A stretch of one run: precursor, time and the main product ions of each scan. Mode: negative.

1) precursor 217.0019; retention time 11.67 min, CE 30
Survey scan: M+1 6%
132.980[5]
174.991[100]
217.002[74]

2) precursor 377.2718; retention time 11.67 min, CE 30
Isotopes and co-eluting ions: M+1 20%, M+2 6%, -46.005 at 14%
123.469[100]
126.846[85]

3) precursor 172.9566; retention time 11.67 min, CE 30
154.946[100]
172.957[19]

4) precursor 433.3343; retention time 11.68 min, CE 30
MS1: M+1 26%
104.952[60]
111.862[45]
118.968[100]
174.145[53]
177.828[52]
202.939[76]
331.266[77]

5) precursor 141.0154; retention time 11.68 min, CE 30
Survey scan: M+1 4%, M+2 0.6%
78.734[86]
110.347[88]
110.508[86]
134.530[100]

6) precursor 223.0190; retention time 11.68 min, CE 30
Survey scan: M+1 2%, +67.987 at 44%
99.005[4]
141.015[100]
141.050[5]

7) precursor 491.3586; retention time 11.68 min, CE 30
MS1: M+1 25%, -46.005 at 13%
112.963[10]
165.916[10]
176.987[15]
287.875[11]
391.234[100]
409.243[58]

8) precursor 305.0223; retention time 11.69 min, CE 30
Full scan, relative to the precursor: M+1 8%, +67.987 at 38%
141.015[100]
141.050[4]

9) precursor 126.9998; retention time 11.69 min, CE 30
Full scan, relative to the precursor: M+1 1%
78.330[100]
82.771[99]
85.147[87]
95.569[96]

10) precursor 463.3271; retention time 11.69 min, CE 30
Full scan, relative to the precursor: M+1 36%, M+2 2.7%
174.991[9]
197.773[14]
217.002[100]
217.038[17]
299.006[6]
403.306[27]

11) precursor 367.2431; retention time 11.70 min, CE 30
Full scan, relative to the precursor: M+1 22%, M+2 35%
174.992[21]
198.975[8]
202.986[100]
217.002[69]
217.039[7]
222.197[6]
250.136[5]
258.929[5]

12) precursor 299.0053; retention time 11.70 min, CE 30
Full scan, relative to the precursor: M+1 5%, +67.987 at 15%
174.991[25]
184.042[5]
185.044[4]
217.002[100]

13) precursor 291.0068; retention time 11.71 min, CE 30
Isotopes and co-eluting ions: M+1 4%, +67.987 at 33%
127.000[100]
141.016[43]

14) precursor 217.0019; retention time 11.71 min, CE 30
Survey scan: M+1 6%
132.981[4]
174.991[100]
217.002[72]

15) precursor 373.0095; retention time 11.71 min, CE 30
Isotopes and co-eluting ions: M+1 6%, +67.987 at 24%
127.000[100]
127.036[5]
141.015[66]
141.052[5]
209.003[6]
331.266[20]

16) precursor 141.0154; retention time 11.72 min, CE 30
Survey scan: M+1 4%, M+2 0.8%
79.383[98]
86.174[100]

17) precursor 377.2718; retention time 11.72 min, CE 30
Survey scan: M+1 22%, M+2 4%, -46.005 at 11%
75.580[22]
136.217[24]
186.291[21]
197.322[100]
217.136[21]
304.214[32]
322.988[23]

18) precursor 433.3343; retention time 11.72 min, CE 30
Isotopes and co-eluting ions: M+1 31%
104.952[64]
118.968[100]
145.093[53]
331.269[56]

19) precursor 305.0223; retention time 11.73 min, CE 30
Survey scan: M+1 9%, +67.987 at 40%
141.015[100]
141.051[4]

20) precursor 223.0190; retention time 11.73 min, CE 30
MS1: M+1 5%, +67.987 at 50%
141.015[100]

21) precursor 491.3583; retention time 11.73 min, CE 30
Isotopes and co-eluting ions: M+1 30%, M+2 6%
82.992[12]
90.891[11]
176.987[29]
318.755[12]
340.888[13]
391.235[100]
409.243[85]
431.222[13]
485.134[12]

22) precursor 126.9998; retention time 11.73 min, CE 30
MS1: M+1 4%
72.370[88]
78.883[86]
93.832[100]

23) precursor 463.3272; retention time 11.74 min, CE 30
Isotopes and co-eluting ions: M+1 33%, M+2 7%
174.991[16]
197.786[11]
217.002[100]
217.039[12]
299.006[11]
331.267[11]
403.305[39]

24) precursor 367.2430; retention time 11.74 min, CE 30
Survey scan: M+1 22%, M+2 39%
174.991[23]
190.060[5]
201.094[8]
202.986[100]
217.002[73]
217.040[5]

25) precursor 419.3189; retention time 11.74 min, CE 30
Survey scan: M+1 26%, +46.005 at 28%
141.017[21]
194.939[62]
254.905[34]
255.233[75]
276.890[25]
276.943[33]
294.899[34]
334.984[16]
337.237[34]
358.892[100]

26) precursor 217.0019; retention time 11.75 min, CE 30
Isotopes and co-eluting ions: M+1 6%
132.981[4]
174.991[100]
217.002[75]

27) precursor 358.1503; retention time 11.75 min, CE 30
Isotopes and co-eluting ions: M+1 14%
166.031[14]
184.042[100]
298.129[56]

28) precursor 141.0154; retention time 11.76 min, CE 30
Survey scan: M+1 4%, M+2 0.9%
72.005[77]
77.083[88]
80.114[81]
83.891[84]
91.910[100]
100.069[77]
101.007[80]
101.021[88]
126.048[93]
135.126[82]

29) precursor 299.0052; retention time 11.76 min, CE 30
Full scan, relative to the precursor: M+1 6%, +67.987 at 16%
174.991[23]
184.042[8]
185.045[10]
217.002[100]

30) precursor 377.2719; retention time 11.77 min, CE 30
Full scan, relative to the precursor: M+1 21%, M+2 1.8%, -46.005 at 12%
82.990[19]
90.983[17]
94.643[16]
148.407[20]
163.627[19]
197.327[100]
198.350[17]
351.419[18]

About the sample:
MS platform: Thermo Q Exactive Plus Orbitrap
Study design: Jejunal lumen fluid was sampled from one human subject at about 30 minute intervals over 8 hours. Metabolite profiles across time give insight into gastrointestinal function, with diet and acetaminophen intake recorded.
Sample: run type: pooled QC; method: CSH, negative mode; material: Jejunum
Title: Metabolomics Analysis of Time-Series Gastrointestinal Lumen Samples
